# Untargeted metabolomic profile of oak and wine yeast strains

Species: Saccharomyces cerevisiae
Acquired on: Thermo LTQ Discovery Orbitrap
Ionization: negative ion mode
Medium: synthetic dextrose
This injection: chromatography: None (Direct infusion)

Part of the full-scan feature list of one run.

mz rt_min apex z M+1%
655.903 0.04 2.2e5 - -
655.810 0.05 1.8e5 - -
163.980 0.05 1.0e5 - -
326.607 0.05 9.9e4 - -
326.612 0.05 2.0e5 - -
655.512 0.05 8.5e4 - -
656.437 0.06 1.4e5 - -
656.245 0.07 5.3e5 - -
164.062 0.07 9.1e4 - -
656.165 0.08 3.1e5 - -
164.025 0.08 7.1e4 - -
655.866 0.09 3.9e5 - -
163.996 0.09 9.4e4 - -
338.989 0.09 9.0e4 - -
259.022 0.09 8.3e4 - -
419.597 0.09 3.6e4 - -
168.991 0.09 3.6e4 - -
194.947 0.09 2.6e4 - -
655.949 0.10 4.6e5 - -
59.014 0.10 9.4e4 - -
163.978 0.10 8.5e4 - -
115.077 0.10 2.5e4 - -
656.462 0.10 1.7e5 - -
163.972 0.10 9.1e4 - -
421.226 0.10 6.7e4 - -
218.905 0.10 5.0e4 - -
655.778 0.11 3.3e5 - -
163.904 0.11 8.7e4 - -
72.862 0.11 6.4e4 - -
677.497 0.11 6.2e4 - -
72.853 0.11 5.2e4 - -
143.108 0.11 5.0e4 - -
163.881 0.11 4.1e4 - -
656.135 0.12 1.4e5 - -
163.897 0.12 9.0e4 - -
72.847 0.12 7.3e4 - -
72.840 0.12 6.0e4 - -
135.045 0.12 3.6e4 - -
96.960 0.13 1.1e7 - -
228.205 0.13 2.4e5 - -
